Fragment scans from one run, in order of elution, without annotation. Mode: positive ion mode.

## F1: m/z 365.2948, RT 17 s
109.0509 = 652, 114.8952 = 783, 121.9885 = 811, 165.9888 = 681, 184.0032 = 696, 185.0384 = 710, 204.0548 = 768, 217.8909 = 666, 237.0971 = 768, 246.0343 = 696, 258.9650 = 826, 260.9637 = 811, 268.9310 = 666, 271.9851 = 681, 272.0693 = 783, 276.0584 = 681, 277.0346 = 754, 306.0826 = 1000

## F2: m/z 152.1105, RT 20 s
101.0075 = 500, 102.9121 = 391, 106.0646 = 373, 110.0124 = 509, 110.9726 = 282, 115.9551 = 427, 116.8589 = 354, 119.0154 = 1000, 121.0887 = 364, 128.0196 = 491, 132.0390 = 545, 133.0305 = 782, 133.0562 = 436, 135.0512 = 400, 145.0142 = 391, 146.9978 = 464, 150.0117 = 282, 150.1116 = 400

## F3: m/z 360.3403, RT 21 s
149.0676 = 342, 156.0742 = 333, 163.0569 = 667, 178.9366 = 398, 180.1070 = 553, 182.0792 = 423, 199.0583 = 406, 223.1020 = 447, 257.0050 = 431, 260.2112 = 333, 282.0504 = 358, 289.0812 = 398, 290.0529 = 333, 291.1044 = 358, 325.1164 = 1000, 326.1332 = 342, 343.0934 = 350, 358.1185 = 423

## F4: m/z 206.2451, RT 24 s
97.9691 = 333, 102.0560 = 1000, 113.0637 = 604, 115.9594 = 833, 120.0771 = 833, 143.0109 = 938, 147.0412 = 958, 153.0956 = 896, 160.9995 = 708, 163.9466 = 938, 170.1156 = 958, 171.9710 = 792, 182.9863 = 792, 185.0729 = 1000, 188.0652 = 354

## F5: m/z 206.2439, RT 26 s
100.9315 = 411, 116.9213 = 840, 116.9578 = 1000, 125.9826 = 732, 156.0592 = 786, 161.8869 = 804, 163.9491 = 536, 165.9629 = 750, 166.0859 = 750, 167.0849 = 625, 186.9534 = 500, 188.1252 = 750, 192.0646 = 697, 196.0310 = 857

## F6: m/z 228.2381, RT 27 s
105.9355 = 587, 120.0764 = 619, 128.9478 = 682, 144.9231 = 603, 158.9986 = 714, 166.0815 = 667, 167.0695 = 778, 168.0869 = 635, 170.0403 = 762, 174.9848 = 810, 186.9943 = 635, 187.0704 = 778, 199.0204 = 619, 205.0013 = 794, 209.0757 = 1000, 209.1447 = 682, 213.1811 = 651, 226.1198 = 746

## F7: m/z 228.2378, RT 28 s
97.9710 = 1000, 98.9879 = 852, 114.1112 = 796, 130.9688 = 907, 143.9546 = 833, 146.9615 = 759, 153.0857 = 611, 158.1091 = 703, 164.9084 = 888, 166.0808 = 685, 171.9031 = 685, 171.9866 = 796, 181.0561 = 963, 182.9566 = 833, 183.1451 = 648, 185.9807 = 740, 186.9480 = 666, 186.9970 = 833

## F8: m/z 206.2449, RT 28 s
77.0308 = 400, 95.0508 = 784, 102.9262 = 538, 139.9789 = 661, 144.9183 = 508, 148.0030 = 831, 163.9338 = 677, 184.0213 = 246, 188.1232 = 1000, 204.1393 = 569

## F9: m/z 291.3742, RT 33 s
133.9250 = 142, 137.0261 = 171, 141.1017 = 265, 143.9976 = 284, 146.1184 = 190, 157.0800 = 446, 158.1191 = 251, 160.1320 = 1000, 161.1338 = 483, 164.9288 = 123, 217.0684 = 194, 218.0075 = 232, 235.0508 = 147, 235.9883 = 142, 249.0166 = 204, 250.9861 = 142, 273.2163 = 308, 289.1249 = 175

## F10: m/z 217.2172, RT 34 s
130.0028 = 882, 137.0214 = 921, 137.0424 = 412, 154.9822 = 960, 164.0586 = 765, 174.9847 = 686, 175.0874 = 1000, 188.1142 = 862, 198.0755 = 706

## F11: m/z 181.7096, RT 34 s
97.9686 = 1000, 118.9459 = 255, 125.0507 = 307, 138.0224 = 314, 138.0622 = 263, 140.0801 = 409, 141.9561 = 263, 143.8949 = 336, 159.9673 = 350, 161.9425 = 241, 163.0408 = 416, 169.8975 = 299

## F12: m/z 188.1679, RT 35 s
105.9621 = 414, 118.0600 = 500, 120.0879 = 414, 136.9259 = 439, 141.9586 = 451, 143.0751 = 537, 144.0812 = 390, 145.9301 = 1000, 146.0199 = 561, 146.0554 = 951, 147.0676 = 414, 148.0635 = 707, 153.8424 = 354, 163.9389 = 476, 167.0386 = 463, 168.2005 = 414, 170.1103 = 512, 172.9927 = 488

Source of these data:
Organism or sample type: Homo sapiens
MS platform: maXis
Preparation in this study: Moist swabs (50% ethanol), extracted in ethanol-water (1:1); reverse-phase C18 LC, ESI positive, Bruker maXis Impact MS/MS.
Material: skin swab
Clinical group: healthy
Method: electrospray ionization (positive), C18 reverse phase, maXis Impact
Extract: ethanol-water (1:1)
Data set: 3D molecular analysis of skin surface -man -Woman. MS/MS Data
